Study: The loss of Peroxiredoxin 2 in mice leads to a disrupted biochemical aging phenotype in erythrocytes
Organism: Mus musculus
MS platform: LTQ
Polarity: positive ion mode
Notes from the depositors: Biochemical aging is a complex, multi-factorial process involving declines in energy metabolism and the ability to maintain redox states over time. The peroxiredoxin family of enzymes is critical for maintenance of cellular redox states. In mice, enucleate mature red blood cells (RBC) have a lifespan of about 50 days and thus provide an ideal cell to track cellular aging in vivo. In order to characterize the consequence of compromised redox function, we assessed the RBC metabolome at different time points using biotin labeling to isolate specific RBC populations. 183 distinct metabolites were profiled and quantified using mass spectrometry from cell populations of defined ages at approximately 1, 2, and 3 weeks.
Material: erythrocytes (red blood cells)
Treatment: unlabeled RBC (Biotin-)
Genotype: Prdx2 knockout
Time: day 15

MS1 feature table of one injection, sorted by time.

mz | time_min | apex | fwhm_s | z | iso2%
422.2 | 5.69 | 2.1e4 | 3 | - | -
512.2 | 5.69 | 2.1e4 | 3 | 1 | -
283.3 | 5.69 | 2.1e4 | 4 | - | -
328.2 | 5.69 | 2.0e4 | 4 | - | -
452.0 | 5.69 | 1.9e4 | 3 | - | -
341.4 | 5.69 | 1.8e4 | 6 | - | -
502.4 | 5.69 | 1.8e4 | 7 | - | -
533.4 | 5.69 | 1.7e4 | 6 | - | -
304.3 | 5.69 | 1.6e4 | 3 | - | -
286.2 | 5.69 | 1.6e4 | 7 | - | -
423.2 | 5.69 | 1.6e4 | 16 | - | -
298.3 | 5.69 | 1.6e4 | 4 | - | -
917.5 | 5.69 | 1.4e4 | 4 | - | -
701.6 | 5.69 | 1.4e4 | 4 | - | -
888.6 | 5.69 | 1.3e4 | 6 | - | -
262.2 | 5.69 | 1.3e4 | 2 | - | -
608.3 | 5.69 | 9.8e3 | 6 | - | -
519.6 | 5.69 | 9.7e3 | 4 | - | -
192.2 | 5.69 | 9.7e3 | 4 | - | -
903.6 | 5.69 | 9.5e3 | 4 | 1 | -
630.3 | 5.69 | 8.1e3 | 5 | - | -
758.5 | 5.69 | 6.9e4 | 5 | - | -
854.4 | 5.69 | 6.7e4 | 4 | 1 | -
766.4 | 5.69 | 5.4e4 | 5 | 1 | -
413.3 | 5.69 | 5.3e4 | 7 | - | -
676.3 | 5.69 | 4.0e4 | 3 | - | -
378.3 | 5.69 | 2.6e4 | 5 | - | -
797.7 | 5.69 | 2.4e4 | 3 | - | -
508.3 | 5.69 | 2.1e4 | 2 | - | -
859.6 | 5.69 | 2.1e4 | 7 | - | -
532.5 | 5.69 | 1.8e4 | 7 | - | -
587.6 | 5.69 | 1.7e4 | 4 | - | -
672.5 | 5.69 | 1.7e4 | 6 | - | -
509.4 | 5.69 | 1.6e4 | 3 | - | -
380.3 | 5.69 | 1.5e4 | 4 | - | -
473.3 | 5.69 | 1.4e4 | 7 | - | -
514.2 | 5.69 | 1.3e4 | 6 | - | -
750.5 | 5.69 | 1.2e4 | 4 | - | -
291.3 | 5.69 | 8.3e3 | 2 | - | -
482.2 | 5.70 | 4.5e4 | 3 | - | -
412.5 | 5.70 | 4.2e4 | 5 | - | -
856.5 | 5.70 | 3.6e4 | 4 | 1 | -
836.4 | 5.70 | 3.3e4 | 4 | - | -
831.4 | 5.70 | 2.8e4 | 3 | - | -
819.7 | 5.70 | 2.8e4 | 3 | - | -
698.5 | 5.70 | 2.6e4 | 3 | 1 | -
849.4 | 5.70 | 2.6e4 | 5 | 1 | -
829.5 | 5.70 | 2.6e4 | 4 | - | -
489.5 | 5.70 | 2.4e4 | 6 | - | -
722.6 | 5.70 | 2.1e4 | 8 | 1 | -
852.6 | 5.70 | 1.9e4 | 5 | 1 | -
720.3 | 5.70 | 1.8e4 | 4 | - | -
744.8 | 5.70 | 1.8e4 | 3 | - | -
872.0 | 5.70 | 1.6e4 | 4 | - | -
700.4 | 5.70 | 1.3e4 | 4 | - | -
492.5 | 5.70 | 1.3e4 | 3 | - | -
876.0 | 5.70 | 1.3e4 | 6 | - | -
507.4 | 5.70 | 1.3e4 | 9 | - | -
670.5 | 5.70 | 1.2e4 | 3 | - | -
886.8 | 5.70 | 1.1e4 | 4 | - | -
716.4 | 5.70 | 9.7e3 | 7 | - | -
864.5 | 5.70 | 9.5e3 | 3 | - | -
632.5 | 5.70 | 8.9e3 | 5 | - | -
926.8 | 5.70 | 8.0e3 | 2 | - | -
772.6 | 5.70 | 4.4e4 | 3 | 1 | -
860.4 | 5.70 | 3.0e4 | 4 | - | -
751.6 | 5.70 | 2.6e4 | 4 | - | -
858.5 | 5.70 | 2.2e4 | 6 | - | -
622.5 | 5.70 | 2.2e4 | 3 | - | -
868.5 | 5.70 | 2.1e4 | 3 | - | -
351.3 | 5.70 | 1.9e4 | 7 | - | -
649.4 | 5.70 | 1.8e4 | 2 | - | -
878.5 | 5.70 | 1.8e4 | 4 | - | -
775.4 | 5.70 | 1.6e4 | 6 | - | -
662.5 | 5.70 | 1.6e4 | 2 | - | -
937.2 | 5.70 | 1.3e4 | 2 | - | -
884.7 | 5.70 | 9.9e3 | 6 | - | -
913.4 | 5.70 | 8.3e3 | 7 | - | -
941.6 | 5.70 | 8.1e3 | 4 | - | -
453.2 | 5.71 | 7.0e4 | 2 | - | -
827.5 | 5.71 | 2.8e4 | 4 | - | -
771.5 | 5.71 | 2.5e4 | 6 | - | -
823.5 | 5.71 | 2.1e4 | 4 | - | -
379.6 | 5.71 | 1.7e4 | 6 | - | -
677.5 | 5.71 | 1.5e4 | 2 | - | -
486.3 | 5.71 | 1.4e4 | 6 | - | -
504.2 | 5.71 | 1.3e4 | 8 | - | -
633.9 | 5.71 | 1.1e4 | 6 | - | -
592.3 | 5.71 | 9.2e3 | 6 | - | -
691.4 | 5.71 | 8.2e3 | 4 | - | -
818.5 | 5.72 | 5.2e4 | 6 | - | -
442.3 | 5.72 | 4.0e4 | 8 | - | -
511.9 | 5.72 | 3.4e4 | 3 | - | -
346.2 | 5.72 | 3.0e4 | 5 | - | -
778.3 | 5.72 | 2.0e4 | 3 | - | -
493.3 | 5.72 | 1.8e4 | 2 | - | -
721.6 | 5.72 | 1.3e4 | 3 | - | -
430.2 | 5.72 | 8.8e3 | 5 | - | -
615.6 | 5.72 | 7.6e3 | 3 | - | -
406.4 | 5.72 | 5.4e4 | 3 | - | -
798.5 | 5.72 | 5.1e4 | 5 | 1 | -
817.5 | 5.72 | 4.3e4 | 8 | - | -
310.4 | 5.72 | 2.6e4 | 3 | - | -
862.5 | 5.72 | 2.2e4 | 4 | - | -
751.4 | 5.72 | 2.1e4 | 2 | - | -
880.6 | 5.72 | 1.8e4 | 5 | - | -
702.4 | 5.72 | 1.7e4 | 3 | - | -
297.2 | 5.72 | 1.7e4 | 16 | - | -
864.0 | 5.72 | 1.4e4 | 7 | - | -
730.7 | 5.72 | 1.3e4 | 3 | - | -
639.5 | 5.72 | 1.2e4 | 3 | - | -
629.4 | 5.72 | 7.9e3 | 4 | - | -
793.7 | 5.73 | 5.5e4 | 6 | - | -
801.7 | 5.73 | 4.7e4 | 4 | 1 | -
339.3 | 5.73 | 2.2e4 | 3 | - | -
916.0 | 5.73 | 2.1e4 | 3 | - | -
861.5 | 5.73 | 1.7e4 | 3 | - | -
438.2 | 5.73 | 1.4e4 | 6 | - | -
899.6 | 5.73 | 1.2e4 | 2 | - | -
384.3 | 5.74 | 5.4e4 | 4 | - | -
553.4 | 5.74 | 3.2e4 | 2 | - | -
589.7 | 5.74 | 2.8e4 | 1 | - | -
530.3 | 5.74 | 2.4e4 | 2 | - | -
444.2 | 5.74 | 2.1e4 | 4 | - | -
554.4 | 5.74 | 2.0e4 | 3 | - | -
820.5 | 5.74 | 1.8e4 | 6 | - | -
569.2 | 5.74 | 1.5e4 | 2 | - | -
696.3 | 5.74 | 1.4e4 | 4 | - | -
651.4 | 5.74 | 1.2e4 | 3 | - | -
844.0 | 5.74 | 1.0e4 | 4 | - | -
612.4 | 5.74 | 1.0e4 | 4 | - | -
851.6 | 5.74 | 9.7e3 | 4 | - | -
654.3 | 5.74 | 9.7e3 | 5 | - | -
727.4 | 5.74 | 7.6e3 | 3 | - | -
813.4 | 5.74 | 5.9e4 | 6 | 1 | -
390.5 | 5.74 | 4.3e4 | 2 | - | -
719.4 | 5.74 | 3.8e4 | 6 | - | -
436.2 | 5.74 | 2.5e4 | 3 | - | -
540.4 | 5.74 | 2.4e4 | 1 | - | -
415.4 | 5.74 | 2.0e4 | 2 | - | -
584.4 | 5.74 | 2.0e4 | 2 | - | -
528.2 | 5.74 | 2.0e4 | 10 | - | -
826.9 | 5.74 | 1.9e4 | 3 | - | -
531.0 | 5.74 | 1.8e4 | 2 | - | -
251.2 | 5.74 | 1.6e4 | 6 | - | -
874.5 | 5.74 | 1.4e4 | 4 | - | -
848.3 | 5.74 | 1.3e4 | 2 | - | -
882.5 | 5.74 | 1.2e4 | 5 | - | -
914.3 | 5.74 | 8.3e3 | 6 | - | -
399.1 | 5.75 | 6.5e4 | 2 | 1 | -
452.3 | 5.75 | 4.1e4 | 2 | - | -
457.3 | 5.75 | 3.2e4 | 2 | - | -
421.3 | 5.75 | 3.1e4 | 3 | - | -
800.5 | 5.75 | 2.8e4 | 8 | - | -
501.5 | 5.75 | 2.6e4 | 5 | - | -
822.5 | 5.75 | 1.9e4 | 4 | - | -
246.1 | 5.75 | 1.8e4 | 3 | - | -
449.5 | 5.75 | 1.7e4 | 7 | - | -
302.2 | 5.75 | 1.5e4 | 6 | - | -
684.2 | 5.75 | 1.5e4 | 2 | - | -
497.2 | 5.75 | 1.5e4 | 5 | - | -
319.2 | 5.75 | 1.4e4 | 6 | - | -
876.5 | 5.75 | 1.2e4 | 6 | - | -
902.4 | 5.75 | 1.2e4 | 4 | - | -
572.5 | 5.75 | 1.2e4 | 7 | - | -
552.3 | 5.75 | 1.0e4 | 4 | - | -
434.2 | 5.76 | 2.4e4 | 5 | - | -
416.3 | 5.76 | 1.4e4 | 11 | - | -
365.5 | 5.76 | 1.3e4 | 4 | - | -
374.2 | 5.76 | 1.1e4 | 4 | - | -
238.4 | 5.76 | 1.1e4 | 6 | - | -
162.0 | 5.76 | 1.0e4 | 10 | - | -
385.4 | 5.76 | 4.0e4 | 5 | - | -
364.2 | 5.76 | 2.4e4 | 3 | - | -
228.3 | 5.76 | 2.1e4 | 2 | - | -
365.3 | 5.76 | 2.0e4 | 5 | - | -
428.1 | 5.76 | 1.8e4 | 6 | - | -
405.3 | 5.76 | 1.5e4 | 3 | - | -
242.3 | 5.76 | 1.5e4 | 11 | - | -
241.2 | 5.76 | 1.2e4 | 7 | - | -
227.2 | 5.76 | 1.1e4 | 5 | - | -
863.5 | 5.76 | 1.0e4 | 3 | - | -
360.3 | 5.77 | 7.1e4 | 4 | - | -
344.1 | 5.77 | 6.2e4 | 3 | 1 | -
320.2 | 5.77 | 3.2e4 | 3 | - | -
445.3 | 5.77 | 2.9e4 | 6 | - | -
336.3 | 5.77 | 2.9e4 | 4 | - | -
825.5 | 5.77 | 2.0e4 | 3 | - | -
366.2 | 5.77 | 1.5e4 | 6 | - | -
193.2 | 5.77 | 1.2e4 | 10 | - | -
250.3 | 5.77 | 9.7e3 | 6 | - | -
718.3 | 5.78 | 5.6e4 | 6 | - | -
842.5 | 5.78 | 3.3e4 | 5 | - | -
386.2 | 5.78 | 3.0e4 | 4 | - | -
844.5 | 5.78 | 1.8e4 | 5 | - | -
273.2 | 5.78 | 1.8e4 | 3 | - | -
214.3 | 5.78 | 1.7e4 | 2 | - | -
481.5 | 5.78 | 1.6e4 | 7 | - | -
801.4 | 5.78 | 1.2e4 | 3 | - | -
262.2 | 5.78 | 1.2e4 | 5 | - | -
